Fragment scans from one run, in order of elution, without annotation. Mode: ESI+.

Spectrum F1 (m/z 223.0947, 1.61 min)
|MZ|height [%]|
|:---|:---|
|223.092|100|
|197.011|16|
|84.958|9|
|180.138|8|
|156.127|8|
|154.136|7|
|205.083|7|
|206.002|7|
|179.094|7|
|92.895|6|
|177.103|6|
|105.030|6|
|205.006|6|
|154.941|6|
|89.058|5|
|207.132|5|
|131.053|5|
|143.020|5|

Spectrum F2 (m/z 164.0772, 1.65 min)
|MZ|height [%]|
|:---|:---|
|105.033|100|
|164.079|37|
|147.069|13|
|121.968|12|
|147.040|11|
|131.017|10|
|121.010|9|
|111.085|9|
|126.026|8|
|154.040|7|
|135.029|7|
|123.084|6|
|123.039|6|

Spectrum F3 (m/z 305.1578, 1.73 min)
|MZ|height [%]|
|:---|:---|
|305.155|100|
|137.057|21|
|249.117|9|
|275.125|9|
|210.085|8|
|239.003|8|
|269.128|7|
|191.020|7|
|283.951|7|
|181.040|7|
|112.075|6|
|219.055|6|
|111.121|6|
|208.947|6|
|253.007|5|
|105.035|5|
|140.047|5|
|141.056|5|
|222.046|5|
|229.085|5|
|274.043|5|
|303.226|5|

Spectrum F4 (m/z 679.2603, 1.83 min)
|MZ|height [%]|
|:---|:---|
|365.136|100|
|337.103|59|
|366.138|39|
|338.106|20|
|367.141|8|
|339.104|3|
|477.252|3|
|337.032|3|

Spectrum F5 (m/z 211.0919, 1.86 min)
|MZ|height [%]|
|:---|:---|
|149.058|100|
|105.033|56|
|211.093|34|
|165.135|25|
|150.064|12|
|123.118|10|
|151.042|10|
|176.980|9|
|179.001|9|
|160.989|8|
|193.139|7|
|126.057|7|
|188.125|7|
|194.152|7|
|84.079|7|
|104.018|7|
|187.976|7|
|194.130|7|
|97.055|7|
|167.022|7|
|168.044|7|
|155.000|6|

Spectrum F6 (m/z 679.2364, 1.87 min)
|MZ|height [%]|
|:---|:---|
|365.136|100|
|337.107|61|
|366.141|25|
|338.108|11|

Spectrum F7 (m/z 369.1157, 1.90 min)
|MZ|height [%]|
|:---|:---|
|369.113|100|
|239.112|16|
|86.096|12|
|275.078|11|
|351.080|10|
|267.067|10|
|353.134|10|
|169.060|9|
|195.776|9|
|207.113|9|
|281.100|9|
|348.660|9|
|177.102|8|
|221.093|8|
|155.037|8|
|242.000|8|
|346.898|8|
|276.089|7|
|125.068|7|
|126.093|7|
|229.060|7|
|246.065|7|

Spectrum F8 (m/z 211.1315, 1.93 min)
|MZ|height [%]|
|:---|:---|
|149.060|100|
|105.033|54|
|150.064|21|
|109.066|8|
|185.047|8|
|175.122|7|
|149.034|6|
|179.009|6|
|154.066|6|
|201.014|6|
|169.134|6|
|193.136|6|
|109.102|6|
|99.046|5|
|167.023|5|
|199.042|5|
|169.949|5|
|205.018|5|
|119.086|5|
|83.049|4|
|181.034|4|
|95.047|4|

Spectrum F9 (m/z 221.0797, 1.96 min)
|MZ|height [%]|
|:---|:---|
|221.078|100|
|210.067|12|
|105.057|9|
|216.965|8|
|209.028|7|
|132.084|7|
|161.049|7|
|206.053|6|
|145.066|6|
|76.008|5|
|99.040|5|
|165.000|5|
|195.006|5|
|190.002|4|

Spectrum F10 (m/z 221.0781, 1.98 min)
|MZ|height [%]|
|:---|:---|
|221.076|100|
|105.037|22|
|196.994|15|
|172.075|13|
|172.131|13|
|107.054|12|
|218.070|12|
|210.065|11|
|179.083|11|
|213.005|11|
|137.094|11|
|187.124|9|
|176.022|9|
|200.999|9|
|203.046|9|
|176.076|8|
|176.931|7|
|136.924|7|
|181.149|7|
|150.087|6|
|161.019|5|
|180.990|5|

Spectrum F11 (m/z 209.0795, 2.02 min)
|MZ|height [%]|
|:---|:---|
|209.081|100|
|105.032|18|
|149.055|15|
|164.067|14|
|195.116|13|
|147.085|11|
|202.990|10|
|125.988|8|
|181.079|8|
|189.094|7|
|121.066|7|
|170.063|7|
|149.086|7|
|194.058|7|
|205.077|7|
|174.016|6|
|178.059|6|
|124.030|5|
|149.115|5|
|194.009|5|
|201.042|5|

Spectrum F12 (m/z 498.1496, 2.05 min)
|MZ|height [%]|
|:---|:---|
|185.080|100|
|498.151|89|
|281.104|31|
|209.079|24|
|154.060|20|
|153.053|16|
|227.093|14|
|207.062|13|
|347.131|11|
|206.059|11|
|351.094|11|
|454.137|10|
|125.058|10|
|259.043|9|
|85.029|9|
|115.041|9|
|221.081|8|
|311.117|8|
|333.052|8|
|406.117|8|
|251.097|8|
|186.079|8|

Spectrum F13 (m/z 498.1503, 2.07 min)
|MZ|height [%]|
|:---|:---|
|185.081|100|
|498.150|58|
|209.082|18|
|299.111|13|
|227.089|12|
|197.078|11|
|281.105|11|
|153.055|9|
|317.116|9|
|186.084|8|
|167.073|8|
|337.103|8|
|185.042|7|
|237.031|7|
|416.122|7|
|301.061|6|
|263.086|6|
|483.323|6|
|268.084|6|
|115.040|5|
|219.103|5|
|305.089|5|

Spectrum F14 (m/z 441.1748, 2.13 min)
|MZ|height [%]|
|:---|:---|
|441.173|100|
|233.073|16|
|337.108|15|
|185.043|10|
|380.006|9|
|292.133|8|
|84.964|8|
|85.030|8|
|203.064|8|
|354.154|8|
|371.091|8|
|389.149|7|
|345.116|7|
|418.165|7|
|410.064|6|
|406.233|6|
|174.005|6|
|148.053|6|
|195.072|6|
|309.035|6|
|395.067|6|
|109.029|6|

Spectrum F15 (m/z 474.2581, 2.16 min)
|MZ|height [%]|
|:---|:---|
|474.263|100|
|222.113|79|
|165.052|13|
|123.046|10|
|293.189|9|
|220.028|8|
|223.120|8|
|472.210|6|
|222.056|6|
|466.215|6|
|328.968|6|
|311.158|5|
|335.091|5|
|283.025|5|
|457.236|5|
|102.928|5|
|251.133|5|
|241.137|5|
|293.115|5|
|329.143|5|
|303.116|4|
|356.086|4|

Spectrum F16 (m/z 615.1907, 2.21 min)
|MZ|height [%]|
|:---|:---|
|337.105|100|
|338.109|27|
|301.074|13|

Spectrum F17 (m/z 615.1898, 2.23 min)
|MZ|height [%]|
|:---|:---|
|337.105|100|
|338.106|24|
|301.073|14|
|339.107|5|
|302.075|4|
|341.199|4|
|337.040|3|

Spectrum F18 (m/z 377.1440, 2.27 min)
|MZ|height [%]|
|:---|:---|
|377.149|100|
|149.060|35|
|243.086|22|
|184.065|19|
|207.063|15|
|150.065|13|
|359.114|12|
|233.962|11|
|322.093|11|
|195.068|11|
|375.069|11|
|167.073|11|
|196.100|11|
|207.098|10|
|256.088|10|
|316.155|10|
|311.164|10|
|340.887|10|
|99.076|10|
|172.087|9|
|262.860|9|
|193.125|9|

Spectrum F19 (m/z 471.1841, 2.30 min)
|MZ|height [%]|
|:---|:---|
|471.182|100|
|234.085|14|
|262.116|8|
|209.084|8|
|261.112|7|
|434.493|7|
|222.112|6|
|427.146|6|
|469.169|6|
|84.021|6|
|185.034|6|
|427.123|5|
|401.212|5|
|115.040|5|
|378.119|5|
|188.093|5|
|198.995|5|
|373.124|5|
|378.170|4|
|327.112|4|
|108.080|4|
|263.132|4|

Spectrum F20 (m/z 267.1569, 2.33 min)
|MZ|height [%]|
|:---|:---|
|267.159|100|
|249.114|25|
|250.116|22|
|179.000|14|
|141.073|11|
|144.062|10|
|191.079|10|
|204.070|10|
|75.954|9|
|187.028|9|
|151.083|9|
|116.075|8|
|114.053|8|
|233.041|8|
|243.035|8|
|123.042|8|
|249.086|8|
|257.091|8|
|109.067|7|
|136.032|7|
|223.041|7|
|167.095|7|

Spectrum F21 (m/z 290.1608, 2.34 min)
|MZ|height [%]|
|:---|:---|
|244.153|100|
|144.104|38|
|88.039|37|
|98.092|17|
|227.088|12|
|143.104|11|
|226.081|11|
|205.084|11|
|245.119|11|
|274.209|10|
|233.088|9|
|120.079|8|
|159.797|8|
|191.098|8|
|216.095|7|
|243.154|7|
|249.027|7|
|270.142|7|
|200.114|7|
|172.095|6|
|216.124|6|
|283.092|6|

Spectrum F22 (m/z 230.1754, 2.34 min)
|MZ|height [%]|
|:---|:---|
|230.177|100|
|212.163|26|
|130.124|13|
|100.072|11|
|105.033|11|
|83.047|9|
|156.139|9|
|95.084|8|
|116.002|8|
|158.060|8|
|210.044|7|
|129.023|6|
|186.114|6|
|194.151|6|
|209.049|6|
|83.082|6|
|211.088|6|
|137.098|5|
|202.083|5|
|101.050|5|
|155.986|5|
|154.103|5|

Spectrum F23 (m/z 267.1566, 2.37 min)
|MZ|height [%]|
|:---|:---|
|267.158|100|
|227.068|9|
|149.017|6|
|250.063|6|
|232.081|6|
|134.058|6|
|239.085|5|
|245.081|5|
|119.092|4|
|160.982|4|
|180.073|4|
|148.080|4|
|226.088|4|
|84.079|4|
|109.076|4|
|131.082|4|
|245.147|4|
|135.119|4|
|186.986|4|
|249.107|4|
|163.039|3|
|173.051|3|

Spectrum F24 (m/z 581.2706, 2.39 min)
|MZ|height [%]|
|:---|:---|
|337.105|100|
|267.160|55|
|338.113|29|
|267.116|15|
|404.912|11|
|270.130|11|
|579.158|11|
|268.129|10|
|409.044|10|
|268.171|8|
|335.153|8|
|139.039|8|
|265.081|8|
|348.351|8|
|393.112|8|
|441.138|8|
|326.070|7|
|379.194|7|
|497.151|7|
|565.170|7|
|409.083|7|
|497.037|7|

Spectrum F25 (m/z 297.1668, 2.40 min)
|MZ|height [%]|
|:---|:---|
|223.026|100|
|279.166|77|
|127.075|68|
|261.122|60|
|143.092|57|
|228.171|55|
|254.074|51|
|151.057|49|
|176.041|49|
|124.100|48|
|199.141|48|
|167.065|46|
|212.048|46|
|109.103|45|
|225.093|43|
|251.055|43|
|184.074|42|
|185.056|42|
|193.082|42|
|235.117|42|
|252.116|42|
|284.081|42|

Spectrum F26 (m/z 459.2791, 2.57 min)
|MZ|height [%]|
|:---|:---|
|459.275|100|
|133.086|57|
|89.056|36|
|177.111|28|
|317.137|22|
|457.234|21|
|134.091|17|
|204.053|12|
|221.133|12|
|248.077|12|
|387.094|11|
|224.076|11|
|233.066|11|
|340.974|11|
|141.023|10|
|444.227|10|
|90.049|9|
|310.012|9|
|313.126|9|
|399.073|9|
|215.137|9|
|398.240|9|

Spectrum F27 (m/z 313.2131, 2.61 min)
|MZ|height [%]|
|:---|:---|
|149.059|100|
|313.213|32|
|105.033|12|
|195.149|8|
|295.202|6|
|150.063|6|

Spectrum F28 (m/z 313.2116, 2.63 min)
|MZ|height [%]|
|:---|:---|
|149.059|100|
|313.211|33|
|105.034|10|
|150.065|6|
|295.202|3|
|311.153|3|

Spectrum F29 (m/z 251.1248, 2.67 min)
|MZ|height [%]|
|:---|:---|
|251.128|100|
|179.064|10|
|233.147|8|
|191.078|7|
|169.989|7|
|180.092|7|
|222.122|7|
|161.013|6|
|242.017|6|
|233.083|6|
|137.108|6|
|172.124|6|
|184.092|6|
|165.080|6|
|192.074|6|
|125.074|5|
|195.098|5|
|113.058|5|
|132.960|5|
|220.023|5|
|81.070|5|
|102.033|5|

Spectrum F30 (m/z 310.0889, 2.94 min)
|MZ|height [%]|
|:---|:---|
|310.088|100|
|308.152|64|
|147.076|53|
|293.222|53|
|167.064|47|
|245.068|47|
|264.077|41|
|212.148|41|
|263.076|41|
|133.064|36|
|217.098|34|
|106.041|33|
|203.046|31|
|105.884|29|
|155.059|29|
|175.077|29|
|152.987|28|
|273.077|28|
|193.045|28|
|207.051|28|
|235.110|27|
|275.043|27|

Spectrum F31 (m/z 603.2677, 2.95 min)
|MZ|height [%]|
|:---|:---|
|415.164|100|
|263.080|45|
|245.070|35|
|416.165|20|
|227.060|17|
|433.172|5|
|209.048|4|
|246.072|4|
|264.085|3|

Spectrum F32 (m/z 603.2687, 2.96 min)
|MZ|height [%]|
|:---|:---|
|415.165|100|
|263.080|56|
|245.068|45|
|416.168|27|
|227.059|19|
|433.177|11|
|417.167|8|
|264.085|8|
|181.044|6|
|365.135|5|
|209.050|5|
|228.060|5|
|601.230|4|
|601.288|4|
|569.203|4|
|309.075|4|
|303.141|3|

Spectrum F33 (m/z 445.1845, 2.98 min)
|MZ|height [%]|
|:---|:---|
|445.179|100|
|120.079|12|
|295.162|10|
|255.278|10|
|191.062|9|
|265.027|9|
|324.094|9|
|159.113|9|
|443.230|9|
|309.096|9|
|245.074|8|
|248.143|8|
|352.114|8|
|265.142|8|
|212.170|8|
|300.161|8|
|187.035|8|
|158.101|7|
|220.166|7|
|244.142|7|
|382.170|7|
|416.985|7|

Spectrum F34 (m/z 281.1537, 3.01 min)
|MZ|height [%]|
|:---|:---|
|107.049|100|
|268.096|82|
|133.064|76|
|281.156|53|
|187.110|32|
|161.098|26|
|134.068|22|
|147.078|18|
|188.115|17|
|158.997|16|
|108.052|12|
|225.044|11|
|120.083|10|
|98.974|9|
|149.062|9|
|177.006|9|
|207.027|7|
|269.098|7|
|77.040|6|
|153.094|6|
|215.099|6|
|263.169|6|

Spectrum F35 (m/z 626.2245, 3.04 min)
|MZ|height [%]|
|:---|:---|
|509.144|100|
|510.147|37|
|179.035|26|
|491.136|15|
|118.086|15|
|163.074|12|
|271.098|9|
|626.232|9|
|511.146|8|
|461.121|8|
|131.047|8|
|307.155|7|
|463.135|7|
|308.157|7|
|473.131|6|
|365.138|6|
|272.113|5|
|474.136|5|
|180.038|5|
|162.069|5|
|283.160|5|
|283.066|4|

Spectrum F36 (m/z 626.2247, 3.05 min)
|MZ|height [%]|
|:---|:---|
|509.146|100|
|179.033|61|
|510.144|27|
|162.066|23|
|365.141|22|
|131.050|20|
|337.098|19|
|463.139|18|
|283.156|17|
|283.099|14|
|163.067|14|
|137.058|14|
|473.129|13|
|181.047|11|
|311.174|11|
|301.103|10|
|626.233|9|
|197.041|9|
|180.077|8|
|163.037|8|
|284.160|8|
|153.061|7|

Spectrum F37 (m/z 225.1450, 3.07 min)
|MZ|height [%]|
|:---|:---|
|225.146|100|
|167.098|12|
|159.969|12|
|207.136|12|
|209.143|10|
|127.120|10|
|119.087|10|
|133.093|9|
|133.029|9|
|213.101|9|
|121.066|8|
|125.096|8|
|179.957|8|
|223.071|7|
|161.011|7|
|180.138|7|
|194.002|7|
|197.135|7|
|202.087|7|
|209.164|7|
|146.072|7|
|95.085|6|

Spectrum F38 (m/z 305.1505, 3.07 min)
|MZ|height [%]|
|:---|:---|
|245.125|100|
|287.139|93|
|305.146|63|
|200.103|31|
|246.131|29|
|205.075|20|
|201.105|18|
|217.128|18|
|267.091|15|
|122.058|14|
|166.066|13|
|240.163|13|
|149.130|12|
|280.056|12|
|213.074|12|
|269.171|12|
|202.107|11|
|150.055|11|
|161.095|11|
|215.110|11|
|251.162|11|
|283.134|10|

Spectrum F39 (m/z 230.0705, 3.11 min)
|MZ|height [%]|
|:---|:---|
|230.070|100|
|105.033|62|
|215.023|43|
|197.013|27|
|150.063|24|
|149.060|18|
|179.002|14|
|163.029|11|
|225.066|8|
|106.036|7|
|181.037|6|
|160.991|6|
|212.103|5|
|95.050|4|
|199.048|3|
|207.048|3|
|105.009|3|
|216.025|2|
|77.038|2|
|119.001|2|
|181.006|2|

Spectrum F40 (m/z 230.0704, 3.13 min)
|MZ|height [%]|
|:---|:---|
|230.070|100|
|105.033|47|
|215.023|32|
|197.012|21|
|150.063|18|
|179.002|15|
|149.060|14|
|106.037|8|
|181.038|8|
|160.991|8|
|207.053|8|
|225.067|5|
|212.100|4|
|77.040|4|
|145.016|4|
|163.026|4|
|198.016|3|
|216.028|3|
|95.048|2|
|180.007|1|

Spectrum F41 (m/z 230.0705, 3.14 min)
|MZ|height [%]|
|:---|:---|
|230.070|100|
|105.033|45|
|215.023|30|
|197.012|13|
|150.065|12|
|149.061|11|
|179.001|10|
|163.028|7|
|207.053|5|
|212.097|5|
|106.037|4|
|181.041|4|
|198.013|3|
|160.987|3|
|218.753|3|
|145.020|3|
|100.989|3|
|196.982|2|
|119.001|2|
|216.026|2|
|181.015|2|
|95.048|2|

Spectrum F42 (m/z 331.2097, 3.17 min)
|MZ|height [%]|
|:---|:---|
|149.060|100|
|331.209|79|
|329.189|12|
|150.063|11|
|105.032|6|
|255.113|6|

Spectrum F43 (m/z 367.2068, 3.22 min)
|MZ|height [%]|
|:---|:---|
|365.135|100|
|367.205|44|
|365.194|14|
|251.125|12|
|349.194|8|
|309.169|6|
|291.161|6|
|168.072|4|
|262.134|3|
|149.138|3|
|292.196|3|
|325.017|3|
|365.247|3|
|278.104|3|

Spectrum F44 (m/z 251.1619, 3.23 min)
|MZ|height [%]|
|:---|:---|
|251.164|100|
|206.127|3|
|196.138|3|
|233.115|3|
|138.050|3|
|133.102|3|
|228.071|2|
|150.133|2|
|153.079|2|
|224.159|2|
|232.103|2|
|85.064|1|
|215.082|1|
|151.078|1|
|213.077|1|
|247.082|1|
|209.911|1|
|173.972|1|
|184.073|1|
|238.065|1|
|138.083|1|
|215.029|1|

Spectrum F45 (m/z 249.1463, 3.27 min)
|MZ|height [%]|
|:---|:---|
|249.147|100|
|205.121|8|
|215.023|7|
|189.076|6|
|189.119|6|
|174.070|5|
|215.098|5|
|228.102|5|
|209.119|4|
|238.999|4|
|151.071|4|
|135.103|3|
|203.027|3|
|109.065|3|
|179.105|3|
|204.052|3|
|242.953|3|
|231.053|3|
|239.057|3|
|221.064|3|

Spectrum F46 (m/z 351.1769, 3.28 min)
|MZ|height [%]|
|:---|:---|
|351.182|100|
|235.098|33|
|307.137|31|
|209.074|20|
|349.199|19|
|191.057|12|
|173.041|10|
|232.091|10|
|293.134|10|
|349.158|10|
|273.126|9|
|281.154|8|
|301.133|8|
|332.111|7|
|161.053|7|
|180.106|7|
|319.144|7|
|333.205|7|
|133.991|7|
|325.197|7|
|277.108|6|
|333.165|6|

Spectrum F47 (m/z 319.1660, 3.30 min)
|MZ|height [%]|
|:---|:---|
|166.086|100|
|194.083|59|
|148.075|59|
|273.161|34|
|151.066|31|
|150.062|27|
|301.151|25|
|134.062|23|
|195.090|20|
|86.101|15|
|302.161|14|
|301.107|14|
|253.058|13|
|125.059|12|
|269.070|11|
|161.095|10|
|107.052|10|
|152.029|9|
|199.115|9|
|276.215|9|
|121.074|9|
|124.959|9|

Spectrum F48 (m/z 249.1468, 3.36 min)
|MZ|height [%]|
|:---|:---|
|249.144|100|
|215.021|8|
|106.034|7|
|137.064|7|
|186.091|6|
|197.020|5|
|159.112|5|
|133.103|5|
|165.130|5|
|199.041|5|
|233.155|5|
|149.053|5|
|161.073|5|
|190.128|5|
|193.065|5|
|204.075|5|
|176.068|4|
|180.008|4|
|195.161|4|
|221.032|4|
|199.010|4|
|84.959|3|

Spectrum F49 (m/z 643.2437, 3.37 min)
|MZ|height [%]|
|:---|:---|
|151.040|100|
|313.088|27|
|152.040|24|
|337.106|19|
|169.051|16|
|149.057|12|
|338.109|12|
|295.085|9|
|283.081|8|
|331.150|7|
|297.152|6|
|552.181|6|
|631.223|6|
|491.192|6|
|314.097|5|
|332.155|5|
|251.149|5|
|506.040|5|
|317.138|5|
|207.115|4|
|196.088|4|
|631.316|4|

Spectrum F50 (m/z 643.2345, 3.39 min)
|MZ|height [%]|
|:---|:---|
|151.040|100|
|313.093|45|
|337.106|19|
|169.052|19|
|149.059|17|
|295.088|12|
|331.132|12|
|287.133|10|
|640.325|9|
|283.079|9|
|314.107|8|
|136.016|8|
|211.057|8|
|301.157|8|
|641.033|7|
|457.213|7|
|478.512|7|
|152.042|7|
|325.194|7|
|514.670|7|
|333.159|7|
|421.177|6|

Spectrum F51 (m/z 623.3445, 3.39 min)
|MZ|height [%]|
|:---|:---|
|591.319|100|
|623.343|61|
|466.236|59|
|344.176|43|
|467.243|43|
|592.331|38|
|468.258|27|
|337.100|19|
|478.653|18|
|291.170|18|
|329.125|18|
|593.317|16|
|621.613|15|
|365.135|14|
|452.688|14|
|225.085|14|
|239.124|14|
|303.078|13|
|337.132|13|
|439.360|13|
|178.090|13|
|181.130|13|

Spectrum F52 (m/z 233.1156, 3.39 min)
|MZ|height [%]|
|:---|:---|
|233.114|100|
|212.084|22|
|215.035|17|
|197.015|16|
|194.030|13|
|208.959|13|
|226.112|12|
|133.070|12|
|119.052|11|
|139.021|11|
|197.139|11|
|105.034|10|
|107.086|10|
|218.064|10|
|220.070|10|
|225.124|10|
|171.102|9|
|116.047|8|
|155.069|8|
|174.124|8|
|209.061|8|
|145.019|7|

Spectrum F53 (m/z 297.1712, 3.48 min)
|MZ|height [%]|
|:---|:---|
|124.076|100|
|125.084|97|
|126.091|89|
|297.168|65|
|285.162|46|
|211.123|39|
|164.072|23|
|110.061|20|
|270.137|19|
|283.146|18|
|225.138|17|
|295.242|17|
|127.098|16|
|212.131|16|
|83.084|13|
|196.102|12|
|269.126|12|
|271.141|12|
|209.107|11|
|132.080|10|
|136.073|10|
|224.132|10|

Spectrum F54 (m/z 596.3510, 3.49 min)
|MZ|height [%]|
|:---|:---|
|344.172|100|
|593.333|92|
|343.166|59|
|345.177|42|
|594.337|41|
|470.264|20|
|285.160|17|
|468.250|15|
|469.257|14|
|596.353|10|
|211.124|7|
|346.179|6|
|271.144|6|
|225.138|5|
|471.267|5|
|286.164|4|
|164.071|4|
|212.129|4|

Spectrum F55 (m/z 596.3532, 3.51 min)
|MZ|height [%]|
|:---|:---|
|344.172|100|
|593.333|93|
|345.179|83|
|343.166|64|
|470.265|54|
|594.337|40|
|596.353|33|
|285.159|25|
|471.270|17|
|346.183|14|
|469.256|14|
|468.250|13|
|211.124|8|
|166.086|7|
|212.129|7|
|225.138|6|
|184.074|5|
|271.144|4|
|283.142|4|
|180.101|4|
|286.161|4|
|270.134|3|

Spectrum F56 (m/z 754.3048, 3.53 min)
|MZ|height [%]|
|:---|:---|
|637.230|100|
|638.226|38|
|619.218|36|
|163.074|27|
|620.223|21|
|289.108|17|
|131.048|17|
|601.211|15|
|589.208|14|
|602.214|13|
|421.127|12|
|165.015|11|
|590.201|11|
|307.112|11|
|139.043|11|
|118.087|10|
|308.125|9|
|439.138|9|
|639.250|9|
|123.048|9|
|251.072|9|
|449.128|8|

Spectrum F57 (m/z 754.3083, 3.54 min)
|MZ|height [%]|
|:---|:---|
|637.230|100|
|619.215|31|
|638.233|28|
|163.074|23|
|289.111|17|
|307.114|17|
|165.017|16|
|620.221|16|
|601.208|15|
|754.303|14|
|271.095|13|
|639.232|13|
|621.225|11|
|421.121|10|
|131.051|9|
|589.213|9|
|283.094|8|
|439.136|8|
|301.107|7|
|118.086|7|
|162.068|7|
|447.105|6|

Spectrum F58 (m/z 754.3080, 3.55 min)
|MZ|height [%]|
|:---|:---|
|637.234|100|
|163.075|39|
|638.235|32|
|619.214|28|
|289.105|22|
|131.050|22|
|271.098|22|
|620.214|19|
|165.017|16|
|162.069|13|
|639.237|12|
|179.032|11|
|421.130|11|
|118.087|9|
|137.061|9|
|235.100|9|
|267.056|9|
|301.108|9|
|439.129|9|
|477.114|9|
|601.200|9|
|323.052|8|

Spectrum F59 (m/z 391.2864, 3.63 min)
|MZ|height [%]|
|:---|:---|
|355.264|100|
|389.244|54|
|373.271|47|
|337.251|45|
|356.267|40|
|389.199|39|
|147.115|37|
|163.113|30|
|161.129|24|
|375.261|21|
|107.080|19|
|374.283|17|
|187.113|16|
|229.154|15|
|377.702|15|
|149.093|14|
|192.071|14|
|267.043|14|
|293.204|14|
|152.068|14|
|185.139|14|
|213.166|14|

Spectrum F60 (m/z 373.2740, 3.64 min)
|MZ|height [%]|
|:---|:---|
|355.265|100|
|373.277|77|
|337.256|55|
|149.060|43|
|319.246|27|
|159.117|25|
|371.201|19|
|338.257|18|
|371.101|18|
|356.244|16|
|371.262|15|
|339.247|12|
|177.127|12|
|119.084|11|
|207.134|11|
|227.134|11|
|247.171|11|
|163.147|9|
|227.162|9|
|327.142|9|
|249.146|9|
|258.032|9|

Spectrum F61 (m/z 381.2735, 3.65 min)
|MZ|height [%]|
|:---|:---|
|381.274|100|
|379.205|28|
|281.223|24|
|263.210|23|
|213.132|13|
|280.320|13|
|334.237|12|
|155.106|12|
|212.131|11|
|155.074|11|
|249.117|11|
|189.165|11|
|363.124|10|
|175.101|10|
|271.165|10|
|247.086|10|
|225.075|9|
|175.119|9|
|295.065|8|
|375.189|8|
|219.050|8|
|287.987|8|

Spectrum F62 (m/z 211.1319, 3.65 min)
|MZ|height [%]|
|:---|:---|
|149.060|100|
|105.033|52|
|193.119|9|
|175.107|7|
|175.146|5|
|193.094|5|
|165.081|5|
|136.123|5|
|199.913|5|
|117.095|5|
|187.142|5|
|131.971|4|
|149.028|4|
|164.081|4|
|177.071|4|
|156.150|4|
|123.040|4|
|167.088|4|
|190.075|4|
|191.080|4|
|150.979|3|
|114.089|3|

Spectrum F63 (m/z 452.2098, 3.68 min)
|MZ|height [%]|
|:---|:---|
|406.206|100|
|452.210|84|
|122.025|79|
|285.183|70|
|331.190|64|
|332.193|36|
|407.209|32|
|225.129|29|
|101.070|27|
|293.134|26|
|215.109|26|
|450.270|26|
|450.236|24|
|286.193|21|
|173.061|20|
|373.064|19|
|306.111|17|
|205.123|16|
|293.087|16|
|243.139|16|
|267.169|16|
|271.147|16|

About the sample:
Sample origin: Homo sapiens
Instrument: maXis
This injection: material: feces
Title: Danone fermentation study
